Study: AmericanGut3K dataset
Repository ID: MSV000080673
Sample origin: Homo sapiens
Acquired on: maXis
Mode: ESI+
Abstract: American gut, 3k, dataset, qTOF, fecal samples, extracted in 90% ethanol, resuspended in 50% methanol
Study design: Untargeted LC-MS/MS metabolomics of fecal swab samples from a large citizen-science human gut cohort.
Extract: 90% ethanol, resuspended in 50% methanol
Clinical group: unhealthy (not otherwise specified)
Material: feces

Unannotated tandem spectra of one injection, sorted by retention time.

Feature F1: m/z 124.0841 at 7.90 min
83.061  50
107.062  19
124.087  999

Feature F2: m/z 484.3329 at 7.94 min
89.060  65
97.100  37
98.986  39
107.084  30
113.133  32
117.096  43
118.097  32
122.064  49
126.023  52
133.089  65
144.077  53
151.151  34
173.165  43
174.076  46
188.106  76
191.095  47
217.098  35
239.156  32
267.269  42
268.273  51
303.307  34
311.243  34
311.294  999
312.299  207
313.273  48
481.273  63
482.351  32

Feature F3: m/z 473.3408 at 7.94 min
83.085  34
89.061  281
111.122  57
117.091  48
133.088  195
155.099  67
171.063  37
177.112  88
199.126  64
221.139  58
293.266  33
311.295  999
312.298  294
459.280  43
471.328  108

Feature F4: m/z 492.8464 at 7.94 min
89.060  203
113.123  51
117.092  42
132.076  42
133.084  254
144.084  74
166.090  68
173.139  42
175.092  43
177.113  79
178.119  40
229.217  48
276.148  39
283.179  45
297.146  50
309.279  45
311.294  999
312.270  46
312.305  62
313.826  54
321.234  60
353.226  40
435.275  39
453.232  39
481.277  43
484.314  48
489.314  45
492.846  43

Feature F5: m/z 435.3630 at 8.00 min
97.098  81
98.984  999
106.072  62
147.050  91
173.023  54
195.001  124
195.120  64
196.004  86
196.974  99
197.010  51
209.118  54
227.219  56
247.019  51
283.259  54
284.279  91
295.366  48
296.175  83
351.148  64
372.324  46
373.034  72
409.280  59
419.378  191
420.387  46
424.861  54
433.250  54
433.402  91

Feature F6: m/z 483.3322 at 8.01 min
81.032  64
109.103  61
117.091  84
119.089  112
149.130  50
171.139  61
233.176  61
312.292  75
313.275  120
326.790  87
355.282  50
366.341  56
383.122  50
467.354  78
481.342  73
483.330  999

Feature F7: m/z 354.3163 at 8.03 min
75.028  125
76.024  56
77.006  393
85.047  71
88.041  56
96.020  54
101.034  60
103.063  58
113.077  46
115.056  46
117.072  125
129.078  60
129.124  42
131.088  154
135.081  54
135.116  56
143.087  158
196.144  44
257.234  69
295.268  46
298.154  58
313.290  96
331.306  999
332.299  108
333.311  73
338.331  56
352.728  50
354.320  393

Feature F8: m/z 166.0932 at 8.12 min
107.061  50
124.086  399
125.066  62
148.085  37
166.097  999

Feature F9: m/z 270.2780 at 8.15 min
86.105  23
97.100  24
151.107  38
153.165  42
207.943  38
228.107  25
270.277  999

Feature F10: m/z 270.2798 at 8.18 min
85.103  35
95.088  36
96.086  38
97.101  42
166.063  35
200.205  38
230.146  49
238.257  29
254.180  38
256.215  27
270.278  999

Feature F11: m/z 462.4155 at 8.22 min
133.085  34
189.163  30
311.295  999
312.301  200

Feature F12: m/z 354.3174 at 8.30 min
75.027  184
95.020  82
99.064  60
100.066  71
103.056  75
105.038  60
109.105  77
111.050  60
113.078  71
113.131  80
125.135  86
128.106  71
129.075  153
131.089  175
135.080  73
139.078  69
147.083  89
259.201  62
311.265  133
313.294  352
314.296  142
326.722  86
331.301  999
332.305  226
334.312  71
349.319  126
350.320  62
354.320  580

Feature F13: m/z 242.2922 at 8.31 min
85.102  999
169.065  711
224.166  365

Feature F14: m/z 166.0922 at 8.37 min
83.050  90
84.046  219
124.087  999
148.111  86
150.051  80

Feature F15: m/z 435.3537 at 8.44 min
85.100  32
97.107  32
98.985  999
107.085  35
116.997  74
169.037  31
179.002  59
182.111  32
183.013  31
187.040  32
197.013  87
214.989  40
233.013  33
243.018  45
364.363  35
376.158  38
389.183  32
415.249  33
426.144  33
433.292  133

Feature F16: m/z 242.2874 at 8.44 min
85.105  132
185.100  141
219.974  101
225.219  75
242.287  999

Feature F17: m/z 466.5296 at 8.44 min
126.024  47
133.082  36
165.040  36
168.111  44
184.965  35
187.046  54
199.148  44
204.995  63
205.154  30
211.042  43
213.161  32
220.995  32
225.255  38
227.196  73
231.161  33
239.141  27
241.819  60
263.188  25
314.924  46
322.266  30
432.126  28
466.536  999

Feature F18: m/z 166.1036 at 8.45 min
84.042  111
123.082  74
124.086  999
125.078  182
136.067  78
142.964  93

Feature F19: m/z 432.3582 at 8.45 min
81.071  74
83.085  59
98.985  999
119.088  74
149.094  82
151.058  59
151.075  54
151.146  59
152.088  99
164.084  175
165.055  105
165.090  173
166.101  71
167.069  65
176.080  96
189.098  65
191.109  291
193.110  74
194.987  85
197.972  62
210.991  51
267.088  51
275.191  74
281.113  57
374.370  85
414.358  59
415.364  51
430.025  76

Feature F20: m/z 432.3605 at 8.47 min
98.986  999
179.001  44
179.066  48
182.956  60
189.094  81
190.097  102
191.103  167
192.107  83
194.993  94
196.105  42
198.986  46
200.015  50
210.990  56
229.005  44
283.093  48
325.293  50
430.329  56
430.381  102
432.356  154

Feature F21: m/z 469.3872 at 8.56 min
83.087  24
107.966  14
159.113  14
196.133  13
273.223  13
293.252  10
307.136  17
332.316  13
349.200  14
384.754  14
409.152  12
421.073  11
423.256  11
446.048  16
463.557  11
466.297  30
466.389  12
466.483  11
466.535  226
467.219  14
467.336  118
467.541  221
469.386  999

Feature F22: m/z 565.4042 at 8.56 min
117.096  104
118.098  60
125.074  85
133.103  74
135.118  74
157.116  68
203.174  79
210.117  79
227.200  199
265.260  65
277.156  60
280.274  74
282.278  101
283.283  98
285.813  74
310.300  68
310.321  87
311.301  139
320.228  150
327.342  85
349.182  60
349.209  60
447.516  74
525.478  65
538.860  68
546.178  63
562.346  79
565.407  999

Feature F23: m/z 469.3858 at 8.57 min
93.070  28
135.120  20
151.109  20
152.098  22
180.919  20
217.196  28
236.248  25
239.141  20
241.179  18
242.288  25
271.870  20
307.184  23
362.246  19
371.180  25
408.241  22
414.250  33
422.933  21
466.534  580
467.189  29
467.273  45
467.340  104
467.536  168
469.387  999

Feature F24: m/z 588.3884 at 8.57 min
87.063  73
89.059  73
115.078  75
117.090  221
133.083  75
137.106  84
145.102  77
174.143  77
175.135  221
199.177  106
205.193  71
210.813  73
215.109  71
227.203  642
228.203  111
241.196  73
251.029  71
311.299  117
312.303  71
327.349  89
345.354  73
393.985  73
423.191  71
447.797  84
569.458  95
585.424  199
585.884  75
588.385  999

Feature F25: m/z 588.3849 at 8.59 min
86.063  38
115.112  225
117.091  313
118.092  39
123.114  56
145.107  40
171.138  50
173.153  227
174.150  43
175.133  401
190.117  40
199.169  57
215.165  70
227.205  224
228.202  110
233.175  101
245.155  43
268.110  44
269.192  40
291.218  65
310.309  47
311.294  40
570.699  40
572.784  44
585.399  88
585.906  224
586.406  196
588.387  999

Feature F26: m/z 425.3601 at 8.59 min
81.071  59
87.049  63
109.101  57
117.093  59
124.048  63
130.076  43
149.099  75
319.321  63
365.188  48
421.001  41
423.302  100
425.359  999

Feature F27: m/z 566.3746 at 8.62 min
89.061  63
99.116  44
100.076  36
117.049  43
134.050  63
162.136  51
183.174  36
222.138  49
227.199  215
228.200  40
256.182  40
259.206  38
266.292  41
282.280  210
283.266  38
301.198  33
310.312  81
311.296  117
312.313  33
315.119  41
327.340  38
533.932  35
563.368  79
563.825  40
563.922  73
564.400  35
564.555  47
566.374  999

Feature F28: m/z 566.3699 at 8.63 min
85.103  43
103.076  57
117.094  93
155.145  40
170.114  41
175.115  67
184.176  41
199.126  79
219.175  46
223.017  40
227.201  119
229.006  40
264.278  53
266.261  43
275.152  43
282.283  165
291.188  58
307.268  43
310.008  40
310.315  141
395.213  41
475.288  46
508.268  52
563.332  41
563.376  148
563.819  45
564.377  43
566.375  999

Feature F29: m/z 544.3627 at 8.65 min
81.029  350
99.047  386
99.082  153
101.058  182
101.073  146
109.103  219
117.092  474
134.986  153
152.007  160
176.136  233
177.115  146
190.900  153
215.140  350
220.932  146
222.139  241
227.201  999
233.172  277
255.237  182
257.247  160
301.193  292
371.246  160
374.692  153
431.270  190
460.378  204
487.854  233
494.000  314
541.537  160
542.538  233

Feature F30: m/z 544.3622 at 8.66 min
117.091  50
118.095  60
133.087  87
159.047  48
175.134  94
199.175  58
213.971  65
227.200  152
233.171  52
243.157  58
258.898  58
263.232  58
293.228  44
311.293  73
319.260  48
331.224  81
342.219  58
349.256  58
351.280  62
438.286  44
493.990  46
516.335  54
544.363  999

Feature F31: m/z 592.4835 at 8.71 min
81.032  190
115.077  132
116.065  166
117.055  122
117.091  702
118.061  146
171.140  292
173.122  136
175.138  307
187.111  161
188.130  136
199.172  434
215.144  283
227.201  950
230.146  180
233.176  190
280.247  258
309.335  132
310.311  629
311.301  400
327.342  288
339.331  156
348.262  200
397.249  141
476.493  141
588.327  132
589.419  234
592.486  999

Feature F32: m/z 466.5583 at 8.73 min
121.104  604
135.118  674
149.137  534
162.898  418
195.029  720
205.103  581
221.134  395
236.090  534
238.948  441
243.285  464
283.189  581
330.890  836
347.222  511
424.250  882
464.293  999

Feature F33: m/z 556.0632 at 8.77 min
81.031  107
89.063  80
111.120  88
115.079  78
117.091  429
123.091  67
135.114  99
174.784  80
174.968  64
175.136  153
186.125  257
215.166  70
228.129  80
253.192  75
267.290  75
273.154  104
279.201  137
313.189  72
337.235  83
350.264  67
447.287  83
487.328  134
509.484  67
521.132  78
552.903  70
553.310  75
553.406  999
554.411  431

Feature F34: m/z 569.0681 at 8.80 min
81.030  580
83.051  333
102.096  376
114.140  354
116.111  269
117.093  462
126.027  269
184.891  269
186.128  279
198.016  451
215.175  387
247.828  387
257.066  322
273.182  440
282.281  601
291.221  365
309.207  290
311.320  591
322.250  419
326.281  408
421.182  279
517.922  311
533.520  333
550.522  999
565.550  279
566.571  387
567.278  301
567.367  365

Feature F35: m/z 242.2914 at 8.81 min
197.199  657
214.151  999
226.897  657

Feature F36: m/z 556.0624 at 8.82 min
81.032  394
87.043  185
95.088  156
115.079  185
117.091  999
124.090  127
128.085  104
135.085  111
137.107  101
157.104  260
175.132  543
176.145  94
186.124  465
195.145  120
195.804  101
204.151  130
215.148  459
224.180  117
233.178  430
233.216  150
244.173  332
315.296  98
321.187  143
366.912  120
371.241  137
553.305  117
553.404  381
554.406  312

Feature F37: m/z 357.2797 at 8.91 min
102.055  83
121.063  103
123.115  77
144.094  93
147.114  87
149.130  87
150.067  97
151.082  83
164.154  67
171.122  83
201.091  90
201.159  87
202.166  70
207.137  127
213.094  70
215.180  83
217.203  67
233.894  80
249.132  87
249.187  110
250.105  83
271.104  83
297.101  67
314.172  70
338.344  223
355.217  146
355.274  173
357.275  999

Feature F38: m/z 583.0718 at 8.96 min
81.032  362
101.059  144
101.079  103
101.094  195
115.077  250
117.091  999
118.096  100
157.124  118
166.097  91
215.140  147
233.171  189
243.155  118
244.164  321
273.189  268
280.260  139
283.284  153
291.212  115
302.213  115
309.314  100
331.225  97
337.243  139
351.228  109
382.275  100
389.248  197
409.272  189
438.297  144
535.526  100
581.080  94

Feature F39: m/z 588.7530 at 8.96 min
87.065  295
97.076  304
117.094  999
137.106  287
146.113  243
182.079  287
186.114  261
191.169  269
193.132  243
199.057  243
206.139  313
217.041  243
235.153  235
244.176  252
249.936  235
267.184  243
273.183  226
305.868  261
311.299  295
325.212  304
331.217  321
366.241  374
473.523  304
503.322  243
541.537  243
558.029  278
584.067  321
586.407  617

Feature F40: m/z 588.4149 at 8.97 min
87.047  219
99.082  172
115.113  250
117.090  663
175.134  476
176.133  211
183.103  172
186.123  999
215.154  289
215.178  289
232.137  250
234.184  226
302.125  219
306.159  211
310.310  226
367.245  203
371.240  187
380.249  187
380.748  219
418.955  273
485.321  219
487.022  187
503.325  187
509.386  180
531.267  187
556.365  258
585.476  211
586.376  226

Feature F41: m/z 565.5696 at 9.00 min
83.088  62
101.071  60
101.097  62
108.084  58
115.078  105
117.091  885
134.072  58
146.117  142
149.099  60
166.128  65
169.091  71
175.132  385
204.152  58
233.172  267
259.145  60
281.292  185
282.280  946
283.281  269
286.218  58
291.222  109
299.310  149
309.325  89
310.311  623
311.314  165
547.449  56
562.321  78
563.394  147
565.562  999

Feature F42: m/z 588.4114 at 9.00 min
81.032  999
117.091  613
157.108  374
168.037  272
175.134  897
186.121  897
191.088  306
191.190  306
215.151  340
233.178  386
244.168  306
247.821  545
255.236  329
262.799  318
280.177  284
302.206  783
310.313  715
383.738  420
397.676  386
419.122  352
467.817  329
472.303  340
503.319  272
524.450  284
533.273  340
585.466  397
585.525  295
585.893  681

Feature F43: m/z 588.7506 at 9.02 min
81.031  651
89.060  606
115.072  378
117.088  999
149.879  500
155.110  394
157.124  515
181.907  348
187.156  378
204.123  348
207.081  606
227.198  833
248.168  469
255.120  378
284.807  681
291.223  348
310.317  409
312.310  363
333.190  485
447.302  666
466.793  394
519.140  424
531.237  697
561.358  363
567.358  424
586.415  666

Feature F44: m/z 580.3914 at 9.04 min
81.032  220
87.045  146
98.990  200
159.114  77
175.132  189
215.141  295
227.200  192
228.199  129
233.176  146
244.164  155
255.179  109
281.282  77
282.279  309
302.211  189
311.329  89
323.217  86
325.294  120
329.182  103
342.226  140
343.314  77
349.245  100
375.205  94
440.240  80
561.323  77
563.553  94
577.924  112
578.415  203
580.388  999

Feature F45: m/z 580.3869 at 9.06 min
87.046  38
101.072  46
115.077  47
137.109  42
186.124  130
190.905  48
198.908  42
215.145  65
227.800  46
244.168  118
255.231  81
267.175  87
273.190  42
280.262  41
281.300  55
283.266  93
303.142  42
309.286  52
310.322  47
311.128  38
311.313  49
322.697  42
324.292  112
478.249  46
564.555  38
577.386  42
577.531  46
580.391  999

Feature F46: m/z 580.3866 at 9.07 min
98.986  104
117.091  120
175.136  114
208.908  59
215.151  61
218.108  61
226.264  57
227.203  74
233.170  78
239.992  67
279.283  141
282.280  96
283.177  67
291.212  82
296.258  82
297.287  80
310.315  127
324.288  116
343.779  63
429.286  69
438.276  59
447.825  69
457.361  59
466.297  63
525.337  59
577.569  65
578.411  88
580.394  999

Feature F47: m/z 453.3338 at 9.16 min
98.983  160
151.097  68
171.012  36
187.035  361
205.046  38
207.140  34
228.133  63
239.143  46
267.179  110
284.798  55
289.082  42
309.050  87
328.061  57
349.797  68
436.362  38
451.218  68
453.332  999

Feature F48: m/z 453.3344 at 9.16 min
98.985  51
168.067  74
186.046  84
186.122  82
187.036  841
188.038  56
233.160  56
239.109  51
244.235  69
283.185  97
284.809  51
314.286  92
335.170  76
339.131  71
346.082  54
377.176  59
378.068  54
391.259  69
392.206  102
412.892  59
415.324  51
419.894  69
436.372  56
438.096  61
453.334  999

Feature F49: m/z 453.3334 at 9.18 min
98.980  51
147.120  95
170.038  72
183.066  42
185.194  44
187.036  890
188.044  65
218.046  42
222.090  58
256.285  37
279.256  111
284.813  39
292.902  53
318.312  79
338.372  58
353.235  51
367.141  51
367.162  60
436.409  49
451.230  69
453.331  999

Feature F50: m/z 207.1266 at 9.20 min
83.060  36
106.942  68
113.072  59
124.085  115
132.047  54
137.076  63
148.085  122
150.066  203
164.089  65
165.114  535
166.103  158
167.090  65
168.081  61
190.092  65
207.125  999

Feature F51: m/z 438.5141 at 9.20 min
85.103  49
98.985  999
100.988  34
233.024  33
